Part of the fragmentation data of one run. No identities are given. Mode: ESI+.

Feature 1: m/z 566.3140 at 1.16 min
146.982	3
274.280	2
383.235	2
383.257	10
505.172	1
505.194	1
506.153	1
507.240	21
507.275	2
566.321	100

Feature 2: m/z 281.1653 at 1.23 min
121.030	5
122.033	6
149.022	51
150.026	76
151.029	100
205.086	7
206.090	11
207.092	20
263.232	7
281.165	30

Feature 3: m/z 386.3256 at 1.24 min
59.062	2
59.076	1
60.083	1
74.097	2
85.028	4
88.116	2
95.089	2
151.154	1
327.075	3
327.251	3
333.319	5
351.256	2
351.295	13
351.316	2
351.327	2
369.107	4
369.138	2
369.262	1
369.274	2
369.318	4
386.329	100

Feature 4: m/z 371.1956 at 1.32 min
59.063	26
88.110	2
121.106	3
129.053	3
147.119	3
159.020	9
173.121	6
214.124	2
215.085	7
242.144	3
266.996	3
285.241	2
286.245	4
312.286	2
314.268	2
314.277	6
336.307	2
353.273	3
353.315	4
354.305	4
355.075	3
371.199	100

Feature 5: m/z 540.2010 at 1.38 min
228.228	2
379.164	5
479.178	9
479.211	2
540.209	100

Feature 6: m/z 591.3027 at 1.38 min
133.089	12
291.229	8
292.238	12
336.276	5
442.319	5
447.267	4
448.244	6
574.406	100
591.309	96

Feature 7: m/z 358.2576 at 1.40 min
72.083	6
134.118	6
193.123	10
221.120	9
221.235	4
249.188	5
253.141	20
256.965	33
270.320	11
277.188	4
281.202	8
281.218	8
285.242	13
309.203	64
323.298	9
341.092	100
341.295	8
358.262	15

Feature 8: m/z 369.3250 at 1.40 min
149.059	2
171.115	10
183.116	3
239.187	1
254.193	1
255.209	12
284.237	30
312.266	26
369.324	100

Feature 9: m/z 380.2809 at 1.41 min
102.128	100
251.046	19
251.094	4
338.966	4
363.309	11
380.279	30

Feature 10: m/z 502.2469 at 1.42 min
121.067	5
133.084	9
165.091	7
177.112	5
209.115	7
247.210	7
291.231	16
359.204	26
361.274	70
446.181	9
484.280	15
485.347	100

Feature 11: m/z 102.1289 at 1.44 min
60.047	98
60.083	24
102.127	100

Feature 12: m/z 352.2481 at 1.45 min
59.063	9
74.098	100
88.113	9
96.085	5
174.106	7
251.194	9
255.137	6
334.184	10
334.311	7
335.262	7
335.288	7

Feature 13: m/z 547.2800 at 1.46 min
59.064	10
133.090	2
177.109	2
184.073	12
185.078	2
247.205	1
248.209	2
291.230	2
292.236	2
336.262	3
403.239	3
404.237	6
530.377	34
547.280	100

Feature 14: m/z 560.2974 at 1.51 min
59.064	100
88.114	10
266.162	27
543.369	38
543.392	88

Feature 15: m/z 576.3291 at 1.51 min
88.114	18
104.108	2
149.019	2
279.175	7
280.159	6
280.175	2
459.239	17
479.375	2
479.398	10
479.411	6
496.417	27
518.284	2
518.320	11
518.344	8
559.395	4
576.332	100

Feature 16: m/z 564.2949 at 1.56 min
119.086	27
133.063	7
279.120	5
286.263	6
413.192	10
427.171	8
547.267	100
547.331	21
547.371	9

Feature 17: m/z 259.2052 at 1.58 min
69.072	13
81.071	15
88.107	8
98.975	28
107.049	29
109.100	11
119.085	9
128.055	8
133.062	23
135.079	63
145.072	7
147.078	14
149.100	12
158.014	73
159.086	9
161.098	20
163.113	19
175.110	47
189.131	28
242.136	7
242.186	9
259.204	100

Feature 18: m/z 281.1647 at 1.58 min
121.030	6
122.030	4
123.035	4
149.022	58
150.026	75
151.028	100
205.087	5
206.089	10
207.092	17
281.165	26

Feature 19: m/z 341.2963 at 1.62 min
59.065	6
107.050	7
121.030	4
135.046	5
135.080	19
149.061	13
149.095	4
152.062	5
163.076	4
163.112	58
177.127	3
184.111	30
191.140	3
198.112	4
201.132	3
212.140	13
219.138	38
229.044	5
242.237	4
268.201	21
301.138	5
341.293	100

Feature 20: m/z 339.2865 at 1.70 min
59.064	25
60.069	7
83.089	4
98.975	10
98.986	3
114.963	4
121.067	3
149.064	7
158.996	20
161.098	2
176.950	3
234.158	6
256.967	27
278.948	3
278.973	5
279.047	3
281.176	3
311.164	5
321.174	3
321.277	3
322.220	5
339.287	100

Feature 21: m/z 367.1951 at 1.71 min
88.113	66
89.116	22
219.064	3
322.313	7
367.193	100

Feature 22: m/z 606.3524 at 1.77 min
145.070	2
147.047	7
184.074	2
191.075	4
221.087	3
311.292	4
328.317	4
409.225	15
457.200	2
457.217	3
503.196	2
518.246	5
524.267	2
532.325	2
532.347	3
546.251	17
548.288	2
548.316	2
571.293	3
571.316	2
571.352	2
606.355	100

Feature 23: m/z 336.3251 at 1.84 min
57.074	2
59.062	4
89.058	2
95.087	6
100.074	2
109.064	2
125.056	2
133.083	4
133.091	3
151.098	19
153.128	2
164.142	3
235.203	3
238.214	2
294.176	2
301.285	14
319.226	4
319.291	45
319.343	6
336.323	100

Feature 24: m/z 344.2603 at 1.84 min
69.070	1
98.985	2
153.069	1
168.055	1
174.996	1
215.025	1
240.269	9
250.999	2
251.049	1
255.217	2
281.236	1
285.272	1
298.251	6
303.141	1
326.305	2
327.007	3
327.026	1
327.078	20
327.201	1
327.237	5
344.261	100

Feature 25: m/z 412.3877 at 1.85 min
59.062	21
88.110	3
109.102	3
134.114	3
293.183	4
359.289	6
371.245	2
371.278	2
395.225	6
395.316	2
395.387	3
412.392	100

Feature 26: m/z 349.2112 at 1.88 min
59.065	1
60.060	1
71.062	3
95.084	1
107.051	1
149.019	1
282.267	2
286.893	2
289.280	1
290.184	1
296.918	3
314.247	1
314.274	4
314.929	5
331.926	1
331.939	1
349.212	100

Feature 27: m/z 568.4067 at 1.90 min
184.073	12
492.343	6
510.354	100
568.408	15

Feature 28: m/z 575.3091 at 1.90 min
59.065	9
119.082	1
149.024	12
150.030	2
205.084	7
205.105	1
206.089	5
279.157	19
280.162	13
280.178	4
297.189	1
297.230	3
297.245	6
515.143	2
517.291	3
573.554	2
575.312	100

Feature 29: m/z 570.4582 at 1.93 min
184.073	6
371.226	13
511.277	9
511.354	17
512.359	100
570.451	76

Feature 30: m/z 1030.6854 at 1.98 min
104.108	1
473.262	1
492.344	1
510.354	4
524.372	1
532.339	3
1019.704	14
1020.702	2
1027.397	1
1030.685	100

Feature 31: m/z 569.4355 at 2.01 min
184.072	9
493.346	6
510.354	15
511.358	100

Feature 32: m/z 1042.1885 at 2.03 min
473.264	28
474.266	5
532.336	100
533.339	32
1042.182	53

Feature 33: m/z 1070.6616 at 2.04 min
473.257	12
510.365	3
511.359	5
532.332	63
533.340	8
534.341	6
548.314	5
907.393	4
1041.635	5
1041.689	73
1042.662	7
1042.695	8
1042.722	3
1049.614	8
1049.648	9
1050.649	5
1070.658	100

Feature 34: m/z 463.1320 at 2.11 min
59.062	14
88.115	20
149.040	11
207.030	28
223.062	38
265.025	22
267.003	21
280.150	6
281.050	100
297.078	36
301.134	8
301.160	9
341.008	8
355.069	27
371.102	40
376.328	7
403.205	10
430.095	11
445.105	24
445.324	6
446.129	21
463.136	22

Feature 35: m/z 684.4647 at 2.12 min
184.073	7
492.341	4
510.353	81
624.208	4
667.377	4
684.465	100

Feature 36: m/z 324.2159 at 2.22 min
113.063	6
149.024	79
191.182	6
205.083	24
223.111	6
279.087	9
279.156	73
289.166	23
289.243	14
307.201	4
307.258	10
324.213	100

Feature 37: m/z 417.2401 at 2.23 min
59.063	15
139.131	1
225.120	3
279.215	7
295.172	4
296.200	4
297.195	7
298.281	1
301.146	4
334.135	1
335.140	9
339.239	5
355.261	2
357.233	13
399.317	4
399.326	6
400.305	4
417.239	100

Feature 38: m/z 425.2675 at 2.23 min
59.062	2
89.057	1
239.019	2
239.157	5
240.149	2
270.048	3
270.060	1
297.027	2
324.231	1
327.283	1
327.295	2
329.004	3
347.020	11
347.032	3
384.203	1
384.221	2
390.323	2
407.066	1
408.341	3
425.264	100

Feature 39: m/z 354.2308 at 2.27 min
121.094	6
135.081	6
271.110	4
295.194	100
319.286	6
336.325	9
337.279	16
337.316	9
354.227	75

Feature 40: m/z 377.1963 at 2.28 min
217.048	7
256.961	23
261.040	9
295.193	100
304.895	5
317.187	9
336.221	7
377.193	88

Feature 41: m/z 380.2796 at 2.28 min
60.084	5
102.128	73
136.078	4
149.019	9
193.144	14
221.170	6
222.144	19
233.077	7
238.143	5
250.169	6
251.042	12
251.097	4
266.172	3
279.163	9
279.214	10
363.200	10
363.293	14
363.329	6
378.249	7
380.277	100

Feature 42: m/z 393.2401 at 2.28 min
59.064	4
149.020	9
149.062	6
150.030	8
175.108	4
229.156	11
293.186	8
310.174	7
311.157	4
311.182	14
375.232	5
376.260	100

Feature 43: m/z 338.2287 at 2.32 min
59.062	100
60.065	20
60.082	26
111.119	7
278.275	4
279.149	8
321.287	5
338.226	99

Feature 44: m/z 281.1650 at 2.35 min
122.031	4
149.023	50
150.026	77
151.028	100
205.085	6
206.088	11
207.092	25
281.167	30

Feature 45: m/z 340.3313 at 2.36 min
59.063	50
102.129	3
282.279	59
305.284	5
322.306	5
323.287	6
340.335	100

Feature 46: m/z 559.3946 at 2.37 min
59.063	5
242.279	4
281.148	2
281.266	4
291.164	3
417.331	5
418.320	3
418.344	26
445.969	5
476.014	1
499.109	1
499.187	1
499.206	5
524.388	3
559.399	100

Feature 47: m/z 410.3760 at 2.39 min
59.062	12
88.114	3
131.160	2
132.140	15
135.079	2
147.112	1
149.018	2
155.114	3
281.147	2
309.271	3
322.308	2
328.251	1
347.338	3
350.212	1
352.323	3
375.271	1
392.372	10
393.255	6
393.331	2
410.373	100

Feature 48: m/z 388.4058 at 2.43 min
72.082	1
95.087	1
101.025	1
101.058	1
111.042	1
129.055	5
147.066	5
156.071	1
241.177	1
259.180	2
259.198	3
300.340	1
327.229	2
328.230	11
353.269	2
353.298	4
353.322	1
370.267	1
371.222	4
371.250	2
371.311	16
388.405	100

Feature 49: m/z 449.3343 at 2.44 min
59.063	41
149.054	6
171.152	6
329.199	3
345.229	17
389.201	6
389.237	12
449.339	100

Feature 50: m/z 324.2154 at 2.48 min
59.052	2
149.023	37
205.086	15
223.099	2
223.113	2
238.094	5
279.163	29
289.160	7
306.246	4
307.281	6
324.212	100

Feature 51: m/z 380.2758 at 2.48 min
102.128	100
108.050	6
149.023	9
178.118	5
192.127	6
193.143	32
205.088	5
222.145	41
232.079	5
238.141	12
251.047	18
251.094	9
321.210	78
322.211	11
334.262	12
339.176	9
339.193	11
362.339	12
363.227	5
363.269	9
363.309	15
380.277	96

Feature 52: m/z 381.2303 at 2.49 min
102.128	5
321.209	100
363.281	5
381.234	15

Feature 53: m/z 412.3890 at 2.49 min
59.063	27
88.114	3
177.128	3
238.982	6
311.154	3
371.225	32
376.316	52
377.303	4
394.360	8
394.376	7
395.269	8
395.344	3
395.359	3
412.385	100

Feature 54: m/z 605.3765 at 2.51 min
301.137	43
327.228	88
544.217	4
605.375	100

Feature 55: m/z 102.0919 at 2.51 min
60.047	100
60.084	60
102.092	85

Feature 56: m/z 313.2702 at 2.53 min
91.055	84
121.025	6
149.023	100
205.085	38
239.069	14
295.305	7
296.199	5
313.270	22

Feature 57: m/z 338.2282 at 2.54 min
59.063	63
60.064	12
60.083	20
149.026	4
205.086	8
270.270	5
270.289	4
280.096	8
321.238	4
338.229	100

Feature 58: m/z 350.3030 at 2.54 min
59.071	2
89.058	1
121.098	2
135.113	1
151.099	4
175.142	1
189.131	3
266.173	2
292.259	1
308.171	1
314.917	4
331.959	10
332.947	6
333.267	17
333.284	10
333.310	4
350.302	100

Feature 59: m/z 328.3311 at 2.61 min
59.063	93
270.276	8
310.310	42
311.295	13
328.331	100

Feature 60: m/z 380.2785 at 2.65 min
102.128	100
251.044	11
251.093	5
321.212	4
380.276	33

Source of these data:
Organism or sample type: Mus musculus
Study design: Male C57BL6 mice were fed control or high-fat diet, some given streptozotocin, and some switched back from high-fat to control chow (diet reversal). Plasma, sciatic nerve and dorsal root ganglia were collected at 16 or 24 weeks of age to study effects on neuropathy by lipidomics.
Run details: time: 16 weeks of age; material: dorsal root ganglia; treatment: high-fat diet plus streptozotocin; strain: C57BL/6
Data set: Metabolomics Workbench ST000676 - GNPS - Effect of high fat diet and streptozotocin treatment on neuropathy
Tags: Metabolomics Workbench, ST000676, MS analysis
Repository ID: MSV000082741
